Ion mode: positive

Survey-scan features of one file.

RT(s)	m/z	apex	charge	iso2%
103	186.981	5.4e1	-	-
103	183.964	3.4e1	-	-
104	277.064	9.6e1	-	-
105	139.987	4.0e1	-	-
106	142.991	3.9e1	-	-
106	227.975	3.5e1	-	-
108	386.841	3.5e1	-	-
109	130.968	3.6e1	-	-
110	312.127	5.6e1	-	-
110	136.072	4.1e1	-	-
110	217.962	1.3e2	-	-
110	165.054	7.3e1	-	-
110	241.150	5.2e1	-	-
110	482.097	3.8e1	-	-
111	101.023	1.0e2	-	-
111	307.076	9.7e1	-	-
111	165.052	7.7e1	-	-
111	171.989	8.7e1	-	-
111	307.071	7.5e1	-	-
111	289.974	7.0e1	-	-
111	173.984	4.2e1	-	-
111	136.076	3.9e1	-	-
112	130.966	4.7e1	-	-
112	114.958	4.4e1	-	-
112	149.022	3.3e1	-	-
112	137.965	3.2e1	-	-
113	384.837	4.7e1	-	-
113	281.049	4.0e1	-	-
113	125.966	3.6e1	-	-
114	154.967	5.6e1	-	-
115	182.963	5.7e1	-	-
116	149.932	4.6e1	-	-
116	137.963	3.3e1	-	-
117	128.953	5.2e1	-	-
117	509.986	4.9e1	-	-
117	505.986	4.2e1	-	-
117	160.079	3.3e1	-	-
118	507.986	1.1e2	-	-
118	210.059	6.9e1	-	-
118	380.838	5.1e1	-	-
118	509.977	5.0e1	-	-
118	425.020	4.8e1	-	-
118	386.841	3.4e1	-	-
118	372.113	4.8e1	-	-
119	297.082	4.8e1	-	-
119	138.978	4.5e1	-	-
119	147.932	4.7e1	-	-
120	139.986	5.1e1	-	-
121	140.995	7.7e1	-	-
121	128.950	5.9e1	-	-
121	140.033	5.6e1	-	-
122	382.838	5.3e1	-	-
122	149.933	5.2e1	-	-
122	386.834	3.3e1	-	-
122	114.962	5.9e1	-	-
122	140.954	5.0e1	-	-
122	177.053	4.0e1	-	-
123	125.965	3.5e1	-	-
124	232.979	3.3e1	-	-
125	128.953	5.3e1	-	-
125	384.835	4.3e1	-	-
126	117.960	8.0e1	-	-
126	138.981	4.2e1	-	-
126	229.149	3.3e1	-	-
127	180.086	1.2e2	-	-
127	342.138	9.4e1	-	-
128	350.980	5.0e1	-	-
128	542.918	4.6e1	-	-
129	524.949	8.3e1	-	-
129	379.925	6.3e1	-	-
129	423.932	5.8e1	-	-
129	149.938	4.5e1	-	-
129	168.965	4.3e1	-	-
129	242.932	3.3e1	-	-
129	241.460	1.1e2	-	-
129	231.476	1.1e2	2	-
129	376.903	7.9e1	-	-
129	310.961	7.8e1	-	-
129	238.956	7.7e1	-	-
129	385.929	7.7e1	-	-
129	427.920	5.9e1	-	-
129	481.924	5.5e1	-	-
129	285.897	5.5e1	-	-
129	223.486	5.4e1	-	-
129	283.010	5.4e1	-	-
129	525.937	4.3e1	-	-
129	452.036	3.9e1	-	-
129	389.939	3.6e1	-	-
129	582.792	3.6e1	-	-
130	215.461	1.3e2	-	-
130	403.920	1.2e2	-	-
130	472.929	1.2e2	-	-
130	342.923	1.1e2	-	-
130	399.922	9.3e1	-	-
130	479.926	8.7e1	-	-
130	197.929	8.5e1	-	-
130	169.966	8.5e1	-	-
130	289.016	8.5e1	-	-
130	366.959	8.3e1	-	-
130	310.957	7.6e1	-	-
130	301.973	7.4e1	-	-
130	341.930	6.9e1	-	-
130	507.955	6.7e1	-	-
130	142.194	6.2e1	-	-
130	508.968	5.2e1	-	-
130	311.960	4.7e1	-	-
130	199.928	4.6e1	-	-
130	235.004	4.3e1	-	-
130	170.962	4.1e1	-	-
130	289.899	3.9e1	-	-
130	290.923	3.8e1	-	-
130	380.926	3.4e1	-	-
130	283.895	3.3e1	-	-
130	331.927	9.7e1	-	-
130	258.933	9.1e1	-	-
130	147.944	8.3e1	-	-
130	294.935	7.4e1	-	-
130	407.876	3.9e1	-	-
130	499.835	3.9e1	-	-
130	344.917	3.2e1	-	-
131	240.926	1.3e2	-	-
131	247.927	9.7e1	-	-
131	321.044	9.6e1	-	-
131	186.980	5.5e1	-	-
131	323.040	4.1e1	-	-
132	254.160	9.3e1	-	-
133	382.838	5.7e1	-	-
133	383.839	4.2e1	-	-
133	382.834	3.9e1	-	-
134	186.964	1.2e2	-	-
135	114.963	4.0e1	-	-
135	140.951	5.4e1	-	-
135	385.840	4.4e1	-	-
136	139.990	4.0e1	-	-
136	142.991	3.9e1	-	-
136	125.962	3.4e1	-	-
137	186.959	1.1e2	-	-
138	386.834	3.6e1	-	-
138	154.967	6.1e1	-	-
140	209.041	7.0e1	-	-
140	125.963	3.6e1	-	-
141	140.953	6.0e1	-	-
141	384.840	4.7e1	-	-
141	383.841	4.6e1	-	-
141	180.064	4.5e1	-	-
141	386.839	3.3e1	-	-
141	321.092	9.8e1	-	-
141	210.072	7.7e1	-	-
142	114.962	4.2e1	-	-
142	339.059	3.6e1	-	-
142	128.951	6.4e1	-	-
142	154.963	5.3e1	-	-
142	149.934	4.9e1	-	-
143	186.956	8.3e1	-	-
143	186.981	4.9e1	-	-
144	291.082	6.1e1	-	-
144	306.035	5.5e1	-	-
144	355.049	4.7e1	-	-
144	297.083	4.5e1	-	-
144	125.966	4.1e1	-	-
145	275.106	5.8e1	-	-
147	140.953	5.7e1	-	-
147	140.949	5.0e1	-	-
148	297.080	3.7e1	-	-
150	382.839	5.4e1	-	-
151	100.076	3.4e1	-	-
152	142.991	8.4e1	-	-
152	383.837	4.3e1	-	-
153	139.986	4.7e1	-	-
153	384.835	4.5e1	-	-
154	117.102	4.8e1	-	-
155	256.043	6.9e1	-	-
155	130.965	6.1e1	-	-
155	297.084	3.6e1	-	-
156	178.085	3.9e1	-	-
156	217.103	4.1e1	-	-
157	384.843	4.4e1	-	-
157	386.835	3.4e1	-	-
158	125.965	5.1e1	-	-
159	297.081	3.9e1	-	-
159	178.988	3.4e1	1	-
160	186.963	1.2e2	-	-
160	380.837	4.7e1	-	-
160	139.985	4.5e1	-	-
161	279.133	4.4e1	-	-
161	385.838	3.8e1	-	-
162	382.835	4.5e1	-	-
162	177.056	4.1e1	-	-
162	384.836	4.0e1	-	-
163	140.951	6.0e1	-	-
163	138.978	6.0e1	-	-
163	140.995	7.1e1	-	-
163	182.961	5.4e1	-	-
164	341.132	4.7e1	-	-
165	386.835	3.5e1	-	-
165	147.934	5.6e1	-	-
165	139.988	5.2e1	-	-
166	384.841	4.4e1	-	-
166	114.959	3.9e1	-	-
167	400.140	1.1e2	-	-
167	296.006	4.7e1	-	-
167	534.025	8.7e1	1	-
167	538.015	7.1e1	1	-
168	355.108	1.1e2	-	-
168	220.080	9.6e1	-	-
168	294.011	5.5e1	-	-
168	149.935	4.5e1	-	-
169	186.962	1.0e2	-	-
170	125.964	4.3e1	-	-
171	135.101	1.3e2	-	-
171	355.071	1.1e2	-	-
171	351.070	9.8e1	-	-
172	314.177	9.8e1	-	-
172	191.020	9.5e1	-	-
173	139.988	3.7e1	-	-
173	145.953	7.4e1	-	-
173	114.964	3.5e1	-	-
174	147.931	5.2e1	-	-
174	159.969	4.6e1	-	-
174	111.017	4.4e1	-	-
175	285.988	9.5e1	-	-
175	289.989	9.5e1	-	-
175	244.972	5.9e1	-	-
175	350.984	3.9e1	-	-
175	434.010	9.0e1	-	-
175	284.989	8.5e1	-	-
175	213.035	5.9e1	-	-
175	159.966	4.4e1	-	-
177	383.841	3.8e1	-	-
177	137.964	4.8e1	-	-
178	138.980	6.1e1	-	-
178	147.935	5.3e1	-	-
178	149.933	4.9e1	-	-
178	140.993	5.8e1	-	-
178	382.837	3.8e1	-	-
178	380.835	3.5e1	-	-
179	297.079	4.3e1	-	-
179	113.964	1.1e2	-	-
179	154.966	6.5e1	-	-
179	178.990	3.7e1	-	-
180	384.831	3.4e1	-	-
180	485.114	1.3e2	-	-
180	380.842	4.0e1	-	-
182	460.001	3.3e1	-	-
182	474.967	9.0e1	-	-
182	398.019	8.7e1	-	-
183	481.971	1.3e2	1	26
183	196.045	5.5e1	-	-
183	916.045	5.2e1	1	-
183	316.941	4.3e1	-	-
183	397.009	4.1e1	-	-
183	149.023	3.8e1	-	-
183	164.040	3.6e1	-	-
183	690.003	3.3e1	-	-
183	374.072	7.9e1	-	-
183	114.036	7.7e1	-	-
183	449.974	6.9e1	-	-
183	899.016	5.1e1	1	-
183	146.063	4.6e1	-	-
183	509.948	4.1e1	-	-
183	450.971	3.7e1	-	-
184	451.967	7.7e1	-	-
184	516.977	5.4e1	-	-
184	769.961	5.0e1	-	-
184	400.014	4.2e1	-	-
184	538.121	3.9e1	-	-
185	800.110	8.5e1	-	-
185	381.063	8.2e1	-	-
185	250.144	5.8e1	-	-
185	334.031	4.2e1	-	-
185	347.128	6.4e1	-	-
185	445.996	3.6e1	-	-
186	186.957	7.1e1	-	-
186	184.983	8.3e1	-	-
187	382.844	3.7e1	-	-
188	145.954	7.2e1	-	-
188	154.025	5.3e1	-	-
188	388.996	4.9e1	-	-
188	140.994	3.6e1	-	-
188	339.984	8.4e1	-	-
188	425.045	5.8e1	-	-
188	485.147	5.1e1	-	-
188	626.050	3.8e1	-	-
188	155.032	3.6e1	-	-
189	413.137	1.0e2	-	-
189	191.031	7.6e1	-	-
189	139.987	4.9e1	-	-
189	177.052	4.1e1	-	-
190	182.964	5.2e1	-	-
190	384.840	4.3e1	-	-
191	422.129	6.4e1	-	-
191	113.964	1.1e2	-	-
192	333.141	7.7e1	-	-
193	149.932	5.0e1	-	-
193	141.958	1.1e2	-	-
193	117.960	1.0e2	1	-
193	147.933	6.9e1	-	-
193	125.966	5.2e1	-	-
193	101.966	4.9e1	-	-
194	149.025	3.2e1	-	-
194	140.992	6.2e1	-	-
194	142.991	3.4e1	-	-
195	130.966	4.9e1	-	-
195	101.507	3.8e1	-	-
195	184.985	1.1e2	-	-
195	186.957	7.7e1	-	-
196	139.989	4.3e1	-	-
196	339.055	6.8e1	-	-
196	176.969	5.4e1	-	-
196	256.997	4.1e1	-	-
197	138.977	6.0e1	-	-
198	426.998	3.8e1	-	-
198	114.087	6.0e1	-	-
198	177.056	4.3e1	-	-
199	436.136	6.6e1	-	-
199	373.981	6.5e1	-	-
199	387.984	4.9e1	-	-
199	963.182	1.2e2	-	-
199	185.121	1.2e2	-	-
199	798.127	1.0e2	1	-
199	379.983	1.0e2	-	-
199	1041.143	1.0e2	-	-
199	554.027	9.6e1	-	-
199	310.021	9.0e1	-	-
199	376.986	7.7e1	-	-
199	218.117	7.6e1	-	-
199	138.127	7.5e1	-	-
199	1040.134	6.9e1	-	-
199	801.131	6.2e1	-	-
199	452.111	6.0e1	-	-
199	396.147	5.7e1	-	-
199	377.981	5.5e1	-	-
199	381.987	5.5e1	-	-
199	712.084	5.4e1	-	-
199	306.023	5.0e1	-	-
199	753.101	4.9e1	-	-
199	463.071	4.1e1	-	-
200	204.123	1.2e2	-	-
200	998.090	1.1e2	1	67
200	136.111	5.0e1	-	-
200	469.063	4.3e1	-	-
200	543.215	4.3e1	-	-
200	370.104	4.6e1	-	-
200	375.978	4.0e1	-	-
200	235.535	3.3e1	-	-
201	422.018	7.7e1	-	-
201	239.044	4.4e1	-	-
201	138.980	4.0e1	-	-
201	502.981	1.1e2	-	-
201	354.005	3.2e1	-	-
203	140.986	5.2e1	-	-
203	138.976	5.7e1	-	-
204	182.963	4.9e1	-	-
205	141.960	1.0e2	-	-
205	154.966	6.3e1	-	-
205	120.043	3.7e1	-	-
206	184.984	9.8e1	-	-
207	114.964	3.6e1	-	-
208	128.951	5.8e1	-	-
208	178.990	3.3e1	-	-
208	177.053	5.6e1	-	-
208	139.987	5.2e1	-	-
208	387.203	4.9e1	-	-
209	125.963	4.1e1	-	-
209	149.024	3.7e1	-	-
209	457.110	4.6e1	-	-
210	384.835	3.8e1	-	-
212	386.838	3.2e1	-	-
213	130.158	6.2e1	-	-
213	147.937	6.1e1	-	-
213	382.838	4.6e1	-	-
213	125.965	3.9e1	-	-
213	113.964	1.1e2	-	-
213	145.954	7.5e1	-	-
214	149.021	3.5e1	-	-
215	101.966	5.4e1	-	-
215	182.964	4.3e1	-	-
215	383.845	3.9e1	-	-
216	137.964	4.6e1	-	-
217	130.966	5.2e1	-	-
217	384.838	3.4e1	-	-
218	142.989	3.4e1	-	-
219	229.153	6.0e1	-	-
219	101.009	3.5e1	-	-
219	178.991	3.3e1	-	-
220	197.050	1.3e2	-	-
221	769.169	1.3e2	2	-
221	530.056	1.1e2	1	-
221	651.080	1.1e2	1	-
221	794.126	8.1e1	1	-
221	287.052	3.8e1	-	-
221	799.132	8.6e1	-	-
221	129.053	3.8e1	-	-
222	138.981	5.8e1	-	-
222	297.078	3.5e1	-	-
224	149.932	5.6e1	-	-
224	507.985	4.9e1	-	-
224	350.108	3.6e1	-	-
224	491.989	1.3e2	-	-
224	509.991	3.4e1	-	-
